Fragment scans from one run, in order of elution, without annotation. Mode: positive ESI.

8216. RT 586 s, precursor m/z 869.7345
62.062 (26)
133.829 (26)
188.154 (26)
284.173 (26)
315.811 (26)
316.138 (26)
324.071 (26)
340.110 (26)
345.130 (26)
372.397 (26)
458.924 (26)
473.525 (26)
475.675 (26)
869.742 (100)

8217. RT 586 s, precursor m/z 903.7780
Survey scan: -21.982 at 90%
63.051 (26)
68.073 (26)
81.876 (26)
104.900 (26)
135.154 (26)
196.820 (26)
394.135 (26)
454.302 (26)
455.537 (26)
472.660 (26)
498.238 (26)
507.174 (26)
603.546 (83)
604.555 (100)

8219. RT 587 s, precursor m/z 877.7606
68.984 (31)
111.930 (31)
324.901 (31)
339.294 (31)
342.316 (31)
367.817 (31)
370.179 (31)
474.033 (31)
511.453 (31)
512.410 (31)
513.842 (31)
577.534 (79)
578.544 (100)
604.558 (79)

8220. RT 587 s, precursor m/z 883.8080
135.877 (13)
160.076 (13)
167.206 (13)
168.138 (13)
207.095 (13)
219.755 (13)
236.906 (13)
239.940 (13)
244.973 (13)
268.103 (13)
294.958 (13)
304.235 (13)
354.868 (13)
883.799 (100)

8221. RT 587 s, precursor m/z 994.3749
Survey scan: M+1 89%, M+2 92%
43.019 (66)
171.217 (66)
178.199 (66)
189.101 (66)
195.873 (66)
221.095 (100)
295.115 (100)
353.345 (66)
369.133 (100)
400.866 (66)
401.170 (66)
401.767 (66)
416.861 (66)
438.697 (66)

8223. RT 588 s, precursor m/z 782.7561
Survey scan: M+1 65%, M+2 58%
184.081 (15)
218.040 (15)
221.856 (15)
357.936 (24)
361.168 (24)
482.454 (24)
495.450 (24)
509.478 (59)
523.495 (46)
531.533 (24)
531.993 (24)
537.511 (100)
551.527 (30)
663.490 (24)

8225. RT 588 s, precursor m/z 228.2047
54.033 (25)
57.062 (25)
58.088 (25)
60.937 (25)
67.055 (75)
69.076 (25)
69.950 (25)
71.889 (25)
75.061 (25)
79.870 (25)
83.087 (50)
95.089 (100)
106.938 (50)
109.104 (75)

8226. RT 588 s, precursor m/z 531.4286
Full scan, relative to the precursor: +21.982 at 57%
57.070 (50)
71.089 (50)
73.030 (75)
105.006 (100)
123.013 (50)
143.166 (50)
143.932 (25)
162.959 (25)
164.805 (25)
167.806 (25)
173.035 (25)
332.743 (50)
435.744 (50)
512.238 (50)

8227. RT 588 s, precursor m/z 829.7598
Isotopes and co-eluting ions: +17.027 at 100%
58.021 (100)
98.015 (100)
164.124 (50)
167.921 (50)
170.847 (50)
174.040 (50)
178.156 (50)
194.089 (100)
435.460 (100)
515.855 (100)
571.088 (100)
721.564 (100)
769.505 (100)
797.358 (100)

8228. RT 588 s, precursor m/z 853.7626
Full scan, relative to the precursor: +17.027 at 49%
189.175 (20)
285.062 (20)
286.937 (20)
299.727 (20)
444.213 (10)
457.498 (20)
466.190 (20)
552.508 (30)
566.529 (20)
580.581 (20)
608.285 (20)
750.097 (20)
825.867 (20)
853.760 (100)

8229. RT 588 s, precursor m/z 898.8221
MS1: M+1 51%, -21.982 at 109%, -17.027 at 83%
113.987 (20)
228.875 (20)
332.117 (20)
461.997 (20)
483.063 (20)
599.527 (79)
601.559 (51)
603.553 (20)
751.584 (20)
795.462 (20)
853.764 (20)
862.731 (20)
881.820 (30)
898.816 (100)

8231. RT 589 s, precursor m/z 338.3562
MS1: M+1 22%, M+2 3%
55.055 (34)
57.070 (61)
69.073 (100)
71.086 (82)
81.072 (43)
83.087 (93)
95.090 (43)
97.103 (69)
100.078 (34)
107.087 (34)
109.105 (34)
121.103 (43)
135.126 (43)
149.139 (43)

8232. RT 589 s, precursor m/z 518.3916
69.071 (40)
89.061 (60)
98.978 (40)
147.846 (40)
159.068 (80)
240.971 (40)
241.908 (40)
323.277 (40)
381.315 (100)
404.922 (40)
422.931 (60)
462.220 (40)
482.901 (80)
500.904 (80)

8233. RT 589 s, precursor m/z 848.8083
54.039 (33)
63.956 (33)
69.908 (33)
93.911 (33)
108.886 (33)
110.988 (33)
205.780 (33)
291.003 (33)
328.735 (33)
397.883 (33)
549.522 (49)
575.522 (49)
577.554 (65)
848.802 (100)

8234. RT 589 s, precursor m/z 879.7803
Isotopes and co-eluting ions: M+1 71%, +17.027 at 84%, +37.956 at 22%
96.861 (10)
117.056 (10)
172.027 (10)
245.968 (10)
271.873 (10)
282.309 (10)
481.972 (15)
507.525 (10)
549.505 (10)
578.560 (15)
579.582 (10)
580.557 (15)
605.577 (10)
879.779 (100)

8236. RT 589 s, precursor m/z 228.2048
52.926 (50)
67.054 (50)
69.071 (100)
78.995 (50)
86.055 (50)
95.089 (100)
139.095 (50)
152.095 (43)
170.948 (50)
171.957 (50)
180.992 (50)
201.145 (50)
215.769 (50)
223.855 (50)

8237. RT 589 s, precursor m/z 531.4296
51.050 (50)
100.983 (100)
105.005 (100)
123.013 (50)
132.101 (50)
153.135 (50)
172.123 (50)
234.120 (50)
244.158 (50)
249.758 (50)
282.772 (50)
309.971 (50)
317.158 (50)
341.092 (50)

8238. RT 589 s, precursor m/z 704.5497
98.051 (50)
104.990 (50)
118.104 (50)
137.952 (50)
146.178 (50)
165.097 (50)
184.083 (100)
185.957 (50)
215.263 (50)
226.961 (50)
255.827 (50)
265.222 (50)
271.892 (50)
279.898 (50)

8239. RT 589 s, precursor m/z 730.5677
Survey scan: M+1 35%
82.904 (100)
167.202 (50)
183.959 (50)
184.089 (50)
215.115 (50)
215.274 (50)
225.255 (100)
231.192 (50)
255.710 (50)
266.994 (50)
270.152 (50)
272.773 (50)
377.654 (100)
410.865 (100)

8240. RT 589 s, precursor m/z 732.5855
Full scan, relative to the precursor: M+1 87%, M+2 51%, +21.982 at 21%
168.915 (25)
170.012 (25)
175.139 (25)
180.863 (25)
184.077 (50)
184.998 (25)
200.160 (25)
203.083 (50)
205.796 (25)
255.975 (50)
483.822 (50)
575.198 (50)
598.680 (50)
732.590 (100)

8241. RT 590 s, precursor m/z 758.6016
193.242 (50)
195.985 (50)
227.266 (50)
235.291 (50)
281.068 (100)
415.063 (100)
429.113 (100)
443.795 (100)
503.137 (100)
504.130 (100)
550.240 (100)
573.440 (100)
706.732 (100)
724.386 (100)

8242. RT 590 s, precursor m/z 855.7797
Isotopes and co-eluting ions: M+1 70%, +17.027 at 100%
329.140 (12)
385.249 (6)
386.928 (6)
393.480 (6)
396.152 (6)
397.045 (6)
402.448 (6)
404.879 (6)
406.292 (6)
415.949 (6)
416.482 (6)
442.091 (12)
801.779 (12)
855.776 (100)

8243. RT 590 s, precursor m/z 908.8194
40.922 (11)
57.078 (11)
90.017 (11)
287.235 (11)
315.706 (11)
332.412 (11)
532.709 (11)
557.248 (11)
615.578 (11)
625.447 (11)
697.471 (11)
812.852 (11)
868.850 (11)
908.807 (100)

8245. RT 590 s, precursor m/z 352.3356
44.049 (61)
46.065 (78)
75.050 (61)
93.072 (39)
101.062 (61)
102.093 (100)
109.107 (61)
152.074 (61)
178.062 (61)
186.028 (61)
214.028 (61)
243.054 (78)
282.170 (61)
334.195 (61)

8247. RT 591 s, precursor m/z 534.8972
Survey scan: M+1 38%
92.986 (100)
115.870 (100)
121.117 (100)
139.998 (100)
143.024 (100)
145.014 (100)
148.094 (100)
155.070 (100)
172.844 (100)
189.947 (100)
196.107 (100)
231.865 (100)
261.805 (100)
264.333 (100)

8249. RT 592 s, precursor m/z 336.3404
55.054 (100)
57.072 (67)
67.889 (67)
71.086 (67)
84.046 (67)
86.099 (67)
109.104 (67)
114.095 (67)
123.112 (67)
142.147 (67)
157.052 (67)
165.835 (67)
177.843 (67)
216.928 (100)

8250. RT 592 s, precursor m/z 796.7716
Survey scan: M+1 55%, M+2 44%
58.896 (14)
86.083 (14)
160.179 (14)
216.798 (14)
227.071 (14)
238.275 (14)
294.212 (14)
326.725 (14)
400.651 (14)
404.438 (14)
405.869 (14)
523.495 (100)
537.504 (35)
551.520 (65)

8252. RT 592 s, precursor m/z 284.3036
50.937 (50)
70.091 (50)
94.975 (50)
102.031 (50)
103.118 (50)
136.067 (100)
152.059 (50)
153.997 (50)
177.099 (50)
184.820 (50)
190.165 (50)
194.810 (50)
210.822 (50)
211.079 (50)

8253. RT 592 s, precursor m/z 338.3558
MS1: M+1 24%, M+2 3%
55.057 (20)
57.071 (65)
69.073 (51)
71.087 (27)
79.057 (20)
81.072 (45)
83.086 (40)
85.102 (27)
95.089 (34)
97.103 (100)
109.105 (27)
111.121 (20)
121.107 (27)
135.123 (34)

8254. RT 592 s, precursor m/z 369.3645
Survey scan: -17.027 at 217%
81.074 (50)
89.104 (50)
91.052 (50)
95.088 (100)
97.106 (50)
110.029 (50)
111.127 (50)
121.101 (50)
125.105 (50)
158.087 (50)
164.055 (50)
191.999 (50)
194.003 (50)
247.253 (100)

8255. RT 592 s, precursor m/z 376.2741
61.974 (50)
121.104 (50)
151.162 (100)
189.873 (50)
225.122 (50)
231.243 (43)
237.967 (50)
238.879 (43)
245.937 (43)
254.278 (43)
294.873 (50)
320.807 (50)
344.889 (50)
376.276 (100)

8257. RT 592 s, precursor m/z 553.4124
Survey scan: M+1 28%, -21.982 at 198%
46.065 (20)
79.037 (20)
149.031 (60)
151.927 (20)
195.010 (20)
251.052 (20)
257.935 (20)
262.057 (20)
297.255 (20)
308.071 (20)
313.213 (20)
364.704 (20)
388.239 (20)
553.406 (100)

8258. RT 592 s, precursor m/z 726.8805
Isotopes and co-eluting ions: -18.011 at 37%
129.053 (25)
168.028 (25)
168.134 (25)
182.813 (25)
186.045 (50)
190.171 (25)
191.809 (25)
198.763 (25)
201.034 (25)
218.924 (25)
229.890 (25)
422.942 (50)
630.889 (50)
726.880 (100)

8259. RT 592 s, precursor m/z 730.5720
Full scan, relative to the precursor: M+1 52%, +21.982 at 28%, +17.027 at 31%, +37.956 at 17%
65.034 (33)
111.928 (33)
134.948 (33)
141.894 (33)
145.043 (33)
178.807 (33)
182.198 (33)
184.079 (100)
189.084 (33)
198.151 (33)
208.229 (33)
214.845 (33)
224.764 (33)
496.567 (67)

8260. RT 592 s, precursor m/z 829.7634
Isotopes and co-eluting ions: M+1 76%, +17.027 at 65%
188.211 (17)
201.909 (17)
206.896 (17)
210.908 (17)
214.207 (17)
231.223 (17)
247.135 (17)
262.900 (17)
263.025 (17)
271.246 (17)
284.028 (17)
298.813 (17)
485.223 (33)
829.759 (100)

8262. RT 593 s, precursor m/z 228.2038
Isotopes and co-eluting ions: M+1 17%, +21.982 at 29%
53.012 (20)
55.056 (100)
57.073 (20)
58.072 (20)
66.011 (20)
67.059 (100)
68.012 (20)
69.070 (40)
77.040 (40)
79.055 (60)
81.072 (100)
83.089 (40)
95.089 (100)
109.104 (40)

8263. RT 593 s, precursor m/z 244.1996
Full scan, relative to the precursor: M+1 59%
55.055 (40)
60.927 (20)
61.998 (40)
67.055 (40)
83.089 (100)
89.964 (20)
93.070 (40)
95.032 (40)
97.067 (40)
102.070 (20)
103.988 (40)
107.054 (20)
108.067 (20)
121.064 (40)

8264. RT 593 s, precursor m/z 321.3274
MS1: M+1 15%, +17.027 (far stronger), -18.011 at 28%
103.095 (50)
107.918 (50)
108.055 (50)
121.036 (50)
126.955 (50)
127.069 (50)
146.996 (50)
149.026 (100)
152.949 (50)
155.075 (50)
157.006 (50)
163.157 (50)
184.996 (100)
279.718 (100)

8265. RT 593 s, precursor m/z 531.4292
57.073 (11)
71.088 (21)
73.030 (11)
79.081 (11)
85.104 (26)
97.106 (11)
99.120 (11)
105.003 (100)
123.014 (26)
177.025 (11)
241.220 (11)
345.229 (21)
404.419 (11)
410.897 (11)

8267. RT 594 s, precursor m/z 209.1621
86.108 (100)
95.069 (50)
96.040 (50)
96.983 (50)
98.072 (50)
98.960 (50)
102.066 (50)
104.025 (100)
105.068 (100)
119.029 (100)
138.116 (100)
152.111 (100)
193.146 (100)
194.134 (100)

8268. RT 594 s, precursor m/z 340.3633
44.050 (67)
90.061 (100)
107.090 (33)
111.115 (33)
113.057 (33)
128.911 (33)
129.033 (33)
129.952 (33)
139.080 (67)
142.900 (33)
146.960 (33)
157.056 (67)
223.996 (67)
320.763 (67)

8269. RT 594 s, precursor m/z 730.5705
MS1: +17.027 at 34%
125.058 (28)
164.122 (28)
184.083 (42)
265.900 (14)
268.886 (14)
272.031 (14)
272.263 (14)
313.716 (28)
544.188 (28)
602.580 (28)
632.797 (28)
676.816 (28)
695.769 (28)
730.561 (100)

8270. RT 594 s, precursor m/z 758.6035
184.076 (60)
187.797 (15)
191.171 (15)
194.816 (15)
221.088 (30)
281.061 (45)
341.022 (30)
415.041 (30)
429.110 (30)
430.109 (30)
503.131 (30)
504.140 (30)
722.844 (30)
758.600 (100)

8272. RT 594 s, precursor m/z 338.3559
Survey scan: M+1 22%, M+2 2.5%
55.056 (31)
57.071 (61)
69.071 (100)
71.088 (48)
81.072 (48)
83.087 (85)
85.103 (24)
95.088 (63)
97.103 (55)
107.090 (23)
109.102 (33)
111.119 (26)
114.093 (24)
121.101 (38)

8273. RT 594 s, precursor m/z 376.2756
46.063 (33)
136.954 (17)
137.125 (17)
139.112 (17)
140.951 (17)
141.113 (17)
143.036 (17)
159.877 (33)
236.874 (33)
291.084 (33)
302.194 (33)
322.903 (33)
334.909 (33)
376.276 (100)

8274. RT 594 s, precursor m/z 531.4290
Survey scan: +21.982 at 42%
55.057 (7)
57.071 (11)
71.084 (18)
73.032 (14)
83.088 (7)
85.102 (18)
97.105 (11)
105.002 (100)
111.121 (11)
113.133 (11)
122.014 (7)
123.014 (23)
273.198 (11)
345.218 (11)

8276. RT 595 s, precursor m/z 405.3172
71.089 (100)
85.107 (20)
97.886 (12)
98.952 (12)
106.070 (12)
111.082 (12)
112.897 (12)
117.123 (12)
118.086 (12)
118.973 (12)
127.081 (12)
149.029 (66)
165.115 (20)
367.124 (20)

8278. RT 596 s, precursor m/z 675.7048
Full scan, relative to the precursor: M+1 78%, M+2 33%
146.183 (8)
149.984 (8)
151.178 (8)
157.008 (8)
177.053 (8)
215.790 (8)
221.040 (8)
226.995 (13)
249.925 (8)
250.205 (8)
321.321 (17)
338.352 (100)
473.146 (13)
657.822 (13)

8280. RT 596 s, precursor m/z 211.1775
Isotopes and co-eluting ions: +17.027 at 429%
41.040 (100)
43.054 (67)
44.051 (67)
55.056 (67)
57.073 (67)
67.059 (67)
69.070 (100)
70.069 (67)
77.110 (67)
81.076 (67)
83.087 (67)
95.086 (67)
107.087 (100)
184.098 (100)

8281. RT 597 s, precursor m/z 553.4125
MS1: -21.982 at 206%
65.008 (7)
82.010 (7)
85.949 (7)
103.990 (7)
126.961 (7)
206.196 (7)
254.236 (7)
263.201 (7)
267.318 (7)
313.189 (100)
322.885 (7)
334.285 (7)
340.397 (7)
356.079 (11)

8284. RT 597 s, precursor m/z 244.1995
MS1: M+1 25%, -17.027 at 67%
55.055 (66)
67.056 (66)
69.073 (66)
79.056 (66)
81.072 (66)
83.087 (66)
89.923 (66)
95.086 (100)
97.107 (66)
98.050 (66)
107.087 (100)
109.076 (66)
112.059 (66)
135.080 (66)

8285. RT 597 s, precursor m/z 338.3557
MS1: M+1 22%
55.054 (45)
57.070 (63)
69.072 (97)
71.086 (47)
81.073 (45)
83.089 (100)
93.072 (32)
95.089 (45)
97.102 (95)
100.078 (41)
109.105 (32)
111.118 (46)
121.104 (71)
135.120 (59)

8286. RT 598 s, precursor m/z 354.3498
55.058 (15)
60.965 (10)
62.927 (10)
69.070 (10)
78.942 (10)
83.086 (15)
109.104 (15)
123.117 (15)
162.058 (24)
182.092 (15)
285.912 (100)
313.928 (19)
340.929 (28)
341.934 (15)

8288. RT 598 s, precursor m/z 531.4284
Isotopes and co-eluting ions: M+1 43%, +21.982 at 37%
57.069 (7)
71.087 (19)
73.030 (16)
85.103 (13)
97.105 (11)
99.116 (8)
105.003 (100)
111.121 (9)
113.138 (5)
123.014 (18)
273.201 (5)
291.207 (7)
345.222 (17)
531.432 (6)

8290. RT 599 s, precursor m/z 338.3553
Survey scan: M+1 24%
57.072 (44)
69.069 (71)
71.087 (62)
81.071 (36)
83.086 (100)
95.088 (69)
97.105 (98)
100.080 (44)
107.086 (35)
109.105 (43)
111.120 (40)
114.093 (36)
121.106 (35)
135.116 (29)

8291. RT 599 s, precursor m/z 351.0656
59.063 (29)
83.090 (29)
84.044 (29)
92.063 (29)
101.078 (29)
121.108 (29)
124.906 (29)
128.113 (29)
148.089 (44)
216.232 (29)
231.168 (29)
266.848 (29)
315.169 (29)
333.186 (100)

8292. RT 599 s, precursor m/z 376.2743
109.107 (100)
114.003 (100)
152.838 (100)
166.206 (52)
167.130 (52)
168.875 (52)
183.106 (100)
190.030 (52)
191.801 (52)
192.068 (52)
192.885 (100)
251.804 (100)
292.208 (100)
315.364 (100)

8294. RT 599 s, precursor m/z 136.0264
40.019 (1)
55.032 (1)
65.041 (5)
67.032 (8)
68.981 (2)
77.041 (2)
82.042 (3)
91.056 (15)
92.027 (28)
94.042 (7)
109.014 (14)
118.062 (2)
119.038 (100)

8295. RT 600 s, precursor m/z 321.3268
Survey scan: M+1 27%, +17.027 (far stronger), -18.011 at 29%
71.916 (67)
78.929 (67)
85.069 (67)
87.047 (67)
95.088 (67)
98.045 (67)
111.120 (67)
119.038 (67)
123.061 (67)
132.904 (67)
133.150 (67)
149.033 (100)
150.119 (67)
178.025 (67)

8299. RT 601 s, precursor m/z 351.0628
41.047 (21)
59.059 (41)
89.021 (21)
90.014 (21)
91.095 (21)
92.929 (21)
95.089 (21)
96.951 (21)
100.057 (21)
101.078 (59)
170.870 (32)
309.141 (41)
315.164 (41)
333.179 (100)

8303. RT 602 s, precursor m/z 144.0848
42.034 (10)
43.018 (10)
53.038 (8)
56.051 (13)
57.035 (10)
58.064 (8)
60.988 (8)
70.067 (25)
91.055 (13)
103.057 (13)
113.031 (10)
115.056 (13)
128.053 (13)
144.085 (100)

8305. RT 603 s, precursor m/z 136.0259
53.037 (1)
55.029 (1)
65.041 (10)
67.031 (9)
68.982 (1)
77.040 (13)
82.040 (2)
91.057 (10)
92.027 (16)
93.062 (2)
94.042 (13)
109.011 (32)
119.038 (100)
136.026 (58)

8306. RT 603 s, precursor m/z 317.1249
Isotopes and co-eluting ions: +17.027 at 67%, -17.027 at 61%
69.070 (6)
73.943 (6)
81.072 (6)
95.126 (6)
103.058 (6)
109.104 (6)
111.081 (6)
119.087 (20)
124.916 (6)
130.965 (6)
136.030 (6)
146.020 (6)
147.085 (100)
152.035 (6)

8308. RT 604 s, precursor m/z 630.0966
83.895 (8)
284.280 (5)
293.112 (5)
293.310 (5)
295.349 (5)
296.314 (5)
297.799 (8)
298.772 (5)
300.760 (5)
329.033 (11)
355.083 (8)
427.011 (100)
575.341 (8)
614.328 (8)

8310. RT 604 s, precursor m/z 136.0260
65.040 (18)
67.032 (11)
68.979 (2)
77.041 (10)
82.042 (4)
91.053 (10)
92.025 (25)
93.060 (2)
94.044 (8)
108.004 (2)
109.013 (46)
118.066 (2)
119.038 (100)
136.026 (65)

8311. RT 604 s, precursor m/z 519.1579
50.939 (15)
84.938 (15)
85.099 (15)
95.088 (15)
105.071 (15)
159.066 (38)
160.077 (23)
240.971 (38)
281.064 (30)
300.943 (30)
404.914 (23)
422.932 (85)
482.890 (69)
500.908 (100)

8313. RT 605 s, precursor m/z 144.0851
40.047 (7)
40.961 (7)
42.034 (7)
43.019 (20)
44.052 (7)
46.965 (13)
56.053 (13)
70.069 (20)
79.029 (7)
103.060 (26)
115.061 (13)
117.071 (13)
129.063 (13)
144.082 (100)

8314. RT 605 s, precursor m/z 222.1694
43.019 (12)
57.034 (12)
69.075 (8)
87.047 (100)
98.972 (8)
122.919 (8)
131.073 (8)
136.123 (8)
163.079 (8)
165.103 (8)
176.145 (8)
179.108 (16)
194.091 (8)
207.150 (38)

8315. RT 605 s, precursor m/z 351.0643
67.057 (32)
101.076 (65)
145.028 (32)
148.087 (32)
154.010 (32)
166.941 (32)
241.013 (32)
252.927 (32)
309.143 (32)
315.164 (32)
326.873 (32)
331.380 (32)
333.176 (100)
349.113 (32)

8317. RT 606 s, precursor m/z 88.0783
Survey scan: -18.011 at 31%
41.044 (1)
42.035 (20)
42.909 (1)
43.019 (100)
44.050 (7)
45.035 (3)
46.066 (21)
50.933 (1)
56.051 (11)
58.031 (4)
60.045 (9)
70.069 (2)
73.053 (1)
88.077 (3)

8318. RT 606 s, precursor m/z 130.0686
41.040 (20)
42.037 (3)
43.055 (2)
44.051 (7)
53.038 (3)
55.053 (2)
56.051 (7)
57.071 (4)
70.066 (11)
77.041 (15)
84.044 (15)
103.057 (37)
128.048 (4)
130.068 (100)

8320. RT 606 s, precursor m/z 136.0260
53.042 (2)
55.029 (2)
65.040 (19)
67.030 (10)
77.040 (14)
82.040 (2)
91.056 (12)
92.025 (21)
93.060 (2)
94.042 (7)
109.011 (50)
119.038 (100)
120.084 (2)
136.025 (86)

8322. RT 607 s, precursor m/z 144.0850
42.036 (5)
43.018 (11)
56.050 (5)
57.071 (7)
60.931 (5)
70.068 (15)
77.042 (7)
84.047 (5)
91.055 (8)
103.054 (8)
113.031 (8)
115.061 (13)
128.053 (9)
144.085 (100)

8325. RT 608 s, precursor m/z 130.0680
41.039 (7)
42.034 (3)
43.056 (2)
44.015 (2)
51.023 (3)
53.042 (2)
56.050 (11)
70.067 (10)
72.049 (3)
77.040 (35)
84.046 (16)
103.057 (50)
128.056 (4)
130.068 (100)

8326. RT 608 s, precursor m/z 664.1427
73.030 (6)
97.034 (6)
136.062 (35)
232.092 (24)
428.054 (100)
444.110 (9)
495.285 (9)
496.298 (9)
524.072 (48)
542.079 (45)
551.353 (12)
552.346 (37)
607.420 (15)
608.424 (48)

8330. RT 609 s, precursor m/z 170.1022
44.051 (13)
57.071 (6)
65.041 (9)
68.051 (4)
70.068 (4)
72.084 (5)
83.062 (9)
92.052 (33)
93.058 (100)
96.069 (7)
97.030 (13)
124.087 (13)
155.089 (12)
170.101 (37)

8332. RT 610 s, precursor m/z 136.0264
53.040 (3)
65.041 (14)
67.030 (9)
68.979 (2)
77.041 (14)
82.043 (2)
91.057 (9)
92.025 (23)
93.061 (3)
94.042 (14)
109.013 (64)
119.038 (100)
121.092 (3)
136.024 (98)

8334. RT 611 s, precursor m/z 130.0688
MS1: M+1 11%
41.040 (10)
43.056 (1)
44.053 (1)
51.022 (2)
53.039 (4)
56.050 (8)
57.073 (2)
70.066 (8)
72.047 (1)
77.040 (19)
84.047 (12)
103.057 (24)
128.053 (7)
130.069 (100)

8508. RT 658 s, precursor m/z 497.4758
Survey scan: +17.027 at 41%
57.070 (100)
71.088 (79)
85.104 (50)
89.934 (50)
101.061 (50)
116.860 (50)
120.913 (50)
129.031 (50)
133.087 (50)
142.885 (50)
163.043 (50)
164.079 (50)
184.079 (79)
280.287 (79)

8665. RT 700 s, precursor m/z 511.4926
57.073 (61)
71.085 (100)
81.086 (39)
85.107 (39)
89.059 (39)
95.872 (39)
111.045 (78)
114.932 (39)
125.091 (39)
125.921 (39)
129.056 (61)
131.044 (39)
404.884 (61)
440.414 (61)

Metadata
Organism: Homo sapiens
Mass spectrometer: ABI Sciex 6600 TripleTOF
This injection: genotype: wild type; strain: MCF-7; material: breast cancer cells; chromatography: Reversed phase; ACQUITY UPLC BEH Amide (100 x 2.1mm,1.7um)
Project: Untargeted metabolomic profile in control and YEATS4 knockdown MCF-7 cells
